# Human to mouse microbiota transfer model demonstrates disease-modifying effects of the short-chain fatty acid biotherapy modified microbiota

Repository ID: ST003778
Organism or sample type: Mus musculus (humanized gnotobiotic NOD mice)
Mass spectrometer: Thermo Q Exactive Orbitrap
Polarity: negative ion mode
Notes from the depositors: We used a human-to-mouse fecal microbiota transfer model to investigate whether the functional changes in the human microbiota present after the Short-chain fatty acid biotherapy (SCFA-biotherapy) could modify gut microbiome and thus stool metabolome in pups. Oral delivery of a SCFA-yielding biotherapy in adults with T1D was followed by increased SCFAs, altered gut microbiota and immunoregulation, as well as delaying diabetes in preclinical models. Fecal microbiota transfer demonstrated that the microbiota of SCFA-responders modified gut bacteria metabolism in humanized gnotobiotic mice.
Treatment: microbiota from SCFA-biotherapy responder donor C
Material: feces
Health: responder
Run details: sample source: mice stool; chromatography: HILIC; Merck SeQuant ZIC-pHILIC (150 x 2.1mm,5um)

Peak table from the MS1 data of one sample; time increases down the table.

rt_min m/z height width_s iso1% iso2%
11.96 146.082 2.5e5 16 - -
11.98 312.070 1.1e6 25 13 -
11.98 317.081 1.1e6 15 - -
11.98 178.051 8.1e5 16 - -
11.98 135.045 4.2e5 18 - -
11.98 363.109 3.5e5 10 - -
11.98 286.188 3.0e5 28 - -
11.98 121.051 2.9e5 13 - -
11.98 330.979 2.7e5 14 - -
11.98 216.051 2.7e5 50 - -
11.98 425.167 2.7e5 28 - -
11.99 243.026 1.3e6 14 - -
11.99 431.082 5.4e5 27 - -
11.99 308.997 5.1e5 14 - -
11.99 234.038 4.9e5 23 - -
11.99 119.050 4.7e5 15 - -
11.99 298.105 4.4e5 23 - -
11.99 232.028 3.7e5 20 - -
11.99 407.067 3.0e5 32 - -
11.99 415.178 3.0e5 24 - -
12.01 283.039 1.5e6 15 29 -
12.01 176.035 8.7e5 16 - -
12.01 215.093 6.9e5 57 - -
12.01 181.034 5.6e5 14 - -
12.01 187.061 4.2e5 25 - -
12.01 137.049 4.0e5 14 - -
12.01 181.080 4.0e5 16 - -
12.01 290.054 3.9e5 14 - -
12.01 137.080 3.4e5 13 - -
12.01 456.172 3.0e5 43 - -
12.01 137.044 2.6e5 15 - -
12.02 222.040 2.6e6 17 - -
12.02 181.037 4.1e5 13 - -
12.02 208.061 2.6e5 57 - -
12.02 414.246 2.5e5 16 - -
12.04 125.900 5.7e5 315 - -
12.04 173.057 4.6e5 28 - -
12.04 181.024 2.7e5 15 - -
12.05 173.082 1.4e6 26 - -
12.05 353.146 4.4e5 24 - -
12.05 149.057 3.0e5 4 - -
12.07 205.035 9.1e5 20 - -
12.07 243.062 2.5e5 16 - -
12.08 119.035 9.6e5 26 - -
12.08 186.077 5.9e5 73 - -
12.08 157.062 3.1e5 28 - -
12.10 399.152 5.4e5 61 - -
12.10 513.329 5.3e5 136 - -
12.10 185.057 4.9e5 17 - -
12.10 132.030 4.1e5 17 - -
12.10 113.036 3.1e5 13 - -
12.10 225.050 2.9e5 22 - -
12.10 400.147 2.8e5 38 - -
12.10 282.121 2.5e5 18 - -
12.10 345.110 2.5e5 21 - -
12.11 244.046 2.1e6 16 - -
12.11 243.124 9.5e5 48 - -
12.11 206.067 7.9e5 26 - -
12.11 238.072 5.8e5 35 - -
12.11 246.098 4.7e5 49 - -
12.11 237.088 4.3e5 22 - -
12.11 149.057 3.9e5 9 - -
12.11 345.065 3.0e5 16 - -
12.11 385.060 2.6e5 16 - -
12.11 150.055 2.5e5 32 - -
12.11 470.152 2.5e5 15 - -
12.13 204.029 2.1e6 20 - -
12.13 162.031 1.3e6 25 - -
12.13 130.098 6.1e5 49 - -
12.13 277.117 4.5e5 13 - -
12.13 258.182 4.4e5 24 - -
12.13 157.025 2.5e5 16 - -
12.14 255.135 2.3e6 16 15 -
12.14 203.067 2.1e6 23 - -
12.14 372.026 6.7e5 16 - -
12.14 140.035 2.9e5 18 - -
12.14 246.109 2.7e5 38 - -
12.16 316.115 1.2e6 26 - -
12.16 179.035 6.5e5 38 - -
12.16 160.040 4.8e5 24 - -
12.16 328.116 4.5e5 30 - -
12.16 370.135 3.8e5 35 - -
12.16 161.009 2.9e5 16 - -
12.16 179.039 2.8e5 19 - -
12.17 194.082 2.5e5 23 - -
12.19 239.103 1.0e6 24 - -
12.19 190.054 7.7e5 20 - -
12.19 218.994 3.6e5 15 - -
12.19 233.028 3.2e5 15 - -
12.19 111.020 3.0e5 23 - -
12.19 519.195 2.5e5 31 - -
12.21 227.056 9.7e5 27 - -
12.21 171.028 9.5e5 19 - -
12.21 308.101 6.9e5 21 - -
12.21 211.020 3.3e5 14 - -
12.21 179.083 3.3e5 18 - -
12.21 555.135 2.8e5 19 - -
12.22 128.072 1.4e6 15 - -
12.22 381.028 8.0e5 21 - -
12.22 383.025 4.5e5 21 - -
12.22 337.095 3.5e5 23 - -
12.22 255.050 2.9e5 31 - -
12.22 347.145 2.8e5 19 - -
12.24 316.066 1.2e6 21 16 -
12.24 145.062 7.6e5 22 - -
12.24 151.050 6.3e5 18 - -
12.24 219.051 5.1e5 20 - -
12.24 386.131 5.0e5 17 - -
12.24 569.114 4.2e5 17 - -
12.24 149.062 3.3e5 9 - -
12.24 87.008 2.8e5 7 - -
12.24 338.049 2.6e5 17 - -
12.25 203.092 1.0e6 39 - -
12.25 333.146 6.7e5 14 - -
12.25 395.120 6.3e5 16 - -
12.25 240.087 4.7e5 44 - -
12.25 269.126 4.2e5 15 - -
12.25 376.115 3.6e5 27 - -
12.25 417.103 2.6e5 11 - -
12.27 329.112 9.6e5 37 - -
12.27 149.022 4.0e5 9 - -
12.27 207.008 3.3e5 13 - -
12.27 369.177 2.5e5 11 - -
12.27 314.100 2.5e5 16 - -
12.28 386.240 5.3e5 18 - -
12.28 244.094 4.6e5 23 - -
12.28 268.013 2.8e5 24 - -
12.28 283.094 2.6e5 22 - -
12.28 302.046 2.5e5 13 - -
12.30 143.046 5.4e5 16 - -
12.30 322.115 3.7e5 29 - -
12.31 207.051 9.0e5 19 - -
12.31 219.031 4.9e5 11 - -
12.31 176.056 4.6e5 23 - -
12.31 259.071 3.8e5 21 - -
12.31 149.058 3.5e5 5 - -
12.31 124.001 3.1e5 77 - -
12.31 387.140 3.0e5 30 - -
12.31 344.081 2.5e5 27 - -
12.33 215.056 1.6e6 20 11 -
12.33 345.081 7.5e5 26 - -
12.33 385.023 3.3e5 19 - -
12.33 367.062 2.6e5 23 - -
12.34 272.125 1.1e6 16 - -
12.34 239.115 9.8e5 16 14 -
12.34 233.078 8.7e5 13 - -
12.34 205.083 7.7e5 31 - -
12.34 204.051 6.9e5 27 - -
12.34 132.067 3.9e5 16 - -
12.34 122.975 2.8e5 60 - -
12.34 261.098 2.5e5 21 - -
12.36 160.061 1.3e6 27 - -
12.36 372.224 4.4e5 19 - -
12.36 317.099 3.8e5 40 - -
12.36 181.018 3.5e5 16 - -
12.37 255.070 1.9e6 26 13 -
12.37 248.059 3.4e5 43 - -
12.37 227.067 2.8e5 59 - -
12.39 275.077 1.9e6 20 10 -
12.39 122.085 1.4e6 17 - -
12.39 397.163 3.1e5 31 - -
12.40 152.986 1.2e6 12 - -
12.40 210.077 6.2e5 30 - -
12.40 320.099 6.2e5 36 - -
12.42 200.056 1.5e6 24 - -
12.42 283.082 4.1e5 39 - -
12.43 216.099 1.1e6 23 - -
12.43 283.068 5.1e5 12 - -
12.43 401.167 4.3e5 43 - -
12.43 114.020 4.2e5 15 - -
12.43 272.922 4.2e5 69 - -
12.43 585.121 4.2e5 24 - -
12.43 172.024 3.7e5 15 - -
12.43 209.091 2.5e5 11 - -
12.45 171.041 2.4e6 20 9 -
12.45 187.109 1.1e6 16 - -
12.45 564.143 7.3e5 25 32 -
12.45 338.111 4.6e5 21 - -
12.46 150.042 1.5e6 15 - -
12.46 361.126 7.3e5 40 - -
12.46 264.060 5.1e5 20 - -
12.46 193.023 3.2e5 17 - -
12.46 282.060 3.1e5 38 - -
12.48 278.088 9.6e5 29 - -
12.48 334.896 6.7e5 66 - -
12.48 209.012 2.6e5 26 - -
12.49 563.140 2.3e6 27 - -
12.49 242.114 1.8e6 19 - -
12.49 233.103 1.2e6 44 - -
12.49 202.036 4.6e5 16 - -
12.49 185.012 3.5e5 10 - -
12.49 259.094 3.0e5 31 - -
12.49 217.035 2.7e5 69 - -
12.49 377.111 2.4e5 30 - -
12.52 180.078 1.7e6 25 11 -
12.52 136.088 8.9e5 24 - -
12.52 137.036 4.4e5 17 - -
12.52 264.097 3.4e5 18 - -
12.52 341.096 3.3e5 21 - -
12.54 228.099 1.3e6 18 - -
12.54 191.020 1.3e6 17 - -
12.54 304.050 7.6e5 15 20 -
12.54 174.041 4.6e5 18 - -
12.54 249.005 3.4e5 19 - -
12.54 197.056 2.8e5 45 - -
12.55 261.087 5.0e5 20 - -
12.55 365.136 4.0e5 26 - -
12.55 341.146 3.1e5 17 - -
12.57 200.068 1.9e6 19 - -
12.57 258.098 8.8e5 66 - -
12.57 451.328 6.6e5 129 - -
12.57 202.060 5.2e5 27 - -
12.57 243.098 3.8e5 65 - -
12.57 192.981 3.7e5 13 - -
12.57 220.073 3.2e5 22 - -
12.57 428.177 2.6e5 32 - -
12.58 300.120 1.3e6 29 - -
12.58 158.082 1.3e6 33 - -
12.58 359.192 5.2e5 25 - -
12.58 332.110 4.1e5 37 - -
12.58 300.071 3.9e5 55 - -
12.58 198.040 2.9e5 25 - -
12.58 210.088 2.7e5 16 - -
12.60 359.122 4.8e5 17 - -
12.60 333.028 2.5e5 22 - -
12.62 159.041 3.1e5 25 - -
12.62 322.101 2.7e5 10 - -
12.63 266.078 7.9e5 39 - -
12.63 233.067 6.6e5 35 - -
12.63 314.071 5.4e5 20 - -
12.63 268.083 4.9e5 43 - -
12.63 244.022 4.2e5 20 - -
12.63 410.045 3.2e5 62 - -
12.63 242.051 3.1e5 19 - -
12.65 175.072 9.6e5 64 - -
12.65 168.078 7.2e5 14 - -
12.65 343.163 4.2e5 15 - -
12.65 182.013 3.1e5 15 - -
12.66 330.061 2.1e6 15 12 -
12.66 250.045 1.1e6 16 - -
12.66 278.045 8.7e5 15 16 -
12.66 320.173 5.9e5 19 - -
12.66 158.046 5.8e5 27 - -
12.66 220.083 5.3e5 28 - -
12.66 352.043 4.4e5 16 - -
12.66 272.026 4.3e5 15 - -
12.66 343.064 3.1e5 31 - -
12.66 370.125 2.4e5 26 - -
12.68 282.084 2.5e6 17 - -
12.68 321.082 1.9e6 20 14 -
12.68 356.121 9.8e5 27 - -
12.68 120.070 8.5e5 15 - -
12.68 287.125 4.6e5 31 - -
12.68 304.066 3.8e5 18 - -
12.68 292.167 2.9e5 19 - -
12.68 275.023 2.6e5 21 - -
12.68 132.535 2.5e5 17 - -
12.69 271.130 1.9e6 18 - -
12.69 409.042 1.8e6 57 - -
12.69 245.043 1.5e6 19 - -
12.69 289.140 9.1e5 21 - -
12.69 257.078 6.4e5 30 - -
12.69 201.077 5.7e5 24 - -
12.69 110.025 5.6e5 30 - -
12.69 287.034 5.4e5 15 - -
12.71 151.061 8.3e5 15 - -
12.71 255.050 2.4e5 18 - -
12.72 206.950 2.3e6 88 - -
12.72 140.978 2.1e6 103 - -
12.72 413.130 5.6e5 20 - -
12.72 243.049 5.1e5 31 - -
12.72 293.112 4.1e5 23 - -
12.72 252.088 2.7e5 49 - -
12.72 268.924 2.5e5 61 - -
12.74 218.054 3.5e5 15 - -
12.74 272.133 3.1e5 14 - -
12.75 178.072 1.5e6 16 12 -
12.75 286.188 1.5e6 19 - -
12.75 347.111 8.0e5 27 - -
12.75 381.139 7.5e5 25 - -
12.75 398.075 6.3e5 25 - -
12.75 294.991 6.3e5 25 - -
12.75 136.033 5.8e5 17 - -
12.75 431.024 5.6e5 53 - -
12.75 213.039 4.6e5 27 - -
12.75 281.088 3.9e5 62 - -
12.75 400.867 3.9e5 68 - -
12.75 391.135 3.4e5 27 - -
12.75 389.130 2.5e5 70 - -
12.75 321.065 2.5e5 19 - -
12.77 297.120 5.6e5 18 - -
12.77 173.065 5.5e5 27 - -
12.77 234.036 5.4e5 24 - -
12.77 156.078 4.7e5 15 - -
12.77 461.134 3.0e5 27 - -
12.77 213.007 2.9e5 20 - -
12.78 294.903 1.1e6 72 - -
12.78 196.073 8.7e5 23 - -
12.78 113.024 6.0e5 24 - -
12.78 152.083 4.6e5 19 - -
12.78 299.087 4.2e5 12 - -
12.78 188.995 3.6e5 13 - -
12.78 335.147 3.0e5 19 - -
12.78 225.050 3.0e5 16 - -
12.78 298.987 3.0e5 25 - -
12.78 306.058 2.7e5 26 - -
12.78 739.496 2.7e5 131 - -
12.78 252.109 2.7e5 26 - -
12.80 296.100 5.4e5 19 - -
12.80 159.030 3.5e5 26 - -
12.80 398.576 2.9e5 24 - -
12.80 96.988 2.7e5 96 - -
12.81 302.088 2.7e6 25 14 -
12.81 154.014 1.9e6 29 - -
12.81 194.043 1.5e6 27 - -
12.81 405.071 1.1e6 115 - -
12.81 129.019 1.1e6 45 - -
12.81 284.075 9.0e5 46 - -
12.81 192.059 4.2e5 19 - -
12.81 312.914 4.1e5 62 - -
12.81 255.099 2.5e5 34 - -
12.83 122.025 1.6e6 15 - -
12.83 288.073 3.2e5 35 - -
12.84 258.182 1.1e6 20 15 -
12.84 145.984 5.2e5 86 - -
12.84 296.988 3.9e5 23 - -
12.84 317.077 2.6e5 16 - -
12.86 154.062 8.4e5 26 - -
12.86 231.087 8.1e5 77 - -
12.86 306.120 4.7e5 126 - -
12.86 325.116 4.0e5 13 35 -
12.86 118.051 3.3e5 16 - -
12.86 325.079 2.5e5 20 - -
12.87 206.038 5.2e5 15 - -
12.87 357.076 3.2e5 23 - -
12.87 150.540 2.7e5 18 - -
12.89 162.077 8.9e5 18 - -
12.89 197.068 4.3e5 22 - -
12.89 224.067 3.5e5 17 - -
12.89 439.157 2.6e5 28 - -
12.90 190.072 1.4e6 25 - -
12.90 368.098 2.7e5 19 - -
12.92 360.141 3.3e5 11 - -
12.92 255.062 2.5e5 13 - -
12.93 326.099 2.8e6 18 - -
12.93 348.081 6.7e5 16 - -
12.95 167.021 1.8e6 14 - -
12.95 232.093 5.4e5 41 - -
12.95 307.096 4.4e5 23 - -
12.95 359.090 3.7e5 18 - -
12.95 189.003 2.6e5 15 - -
12.96 197.045 2.1e6 23 11 -
12.96 239.056 1.5e6 19 - -
12.96 245.114 1.3e6 66 - -
12.96 253.093 1.2e6 32 - -
12.96 339.096 1.0e6 37 - -
12.96 289.104 6.6e5 46 - -
12.96 319.115 6.6e5 31 - -
12.96 713.473 5.2e5 90 - -
12.96 148.077 4.7e5 17 - -
12.96 126.905 3.1e5 19 - -
12.96 228.957 2.7e5 73 - -
12.98 213.088 1.7e6 20 - -
12.98 327.102 4.6e5 15 - -
12.98 228.051 4.4e5 23 - -
12.98 273.121 4.0e5 18 - -
12.99 308.013 7.1e5 17 - -
12.99 177.067 5.2e5 15 - -
12.99 222.098 4.1e5 12 - -
12.99 121.041 4.0e5 19 - -
12.99 280.056 3.8e5 15 - -
12.99 365.013 3.0e5 14 - -
12.99 297.084 2.6e5 28 - -
12.99 135.056 2.5e5 20 - -
13.01 258.073 2.0e6 19 8 -
13.01 325.100 1.5e6 18 - -
13.01 288.122 8.0e5 42 - -
13.01 185.013 3.2e5 10 - -
13.02 362.183 1.3e6 18 20 -
13.02 289.070 6.2e5 16 18 -
13.02 282.109 6.2e5 26 - -
13.02 366.115 6.2e5 19 - -
13.02 165.067 4.4e5 19 - -
13.02 239.077 4.3e5 31 - -
13.02 384.165 2.6e5 18 - -
13.04 242.041 1.5e6 17 - -
13.04 343.031 1.3e6 14 13 -
13.04 242.067 9.4e5 61 - -
13.04 123.056 7.8e5 18 - -
13.04 145.062 7.8e5 25 - -
13.04 328.133 6.3e5 16 - -
13.04 492.183 4.4e5 17 - -
13.04 212.076 2.7e5 16 - -
13.07 545.171 5.9e5 18 - -
13.07 253.072 5.7e5 24 - -
13.07 285.109 5.0e5 39 - -
13.07 161.056 4.0e5 36 - -
13.09 258.109 9.3e5 16 - -
13.09 190.094 9.1e5 17 - -
13.09 211.001 4.0e5 15 - -
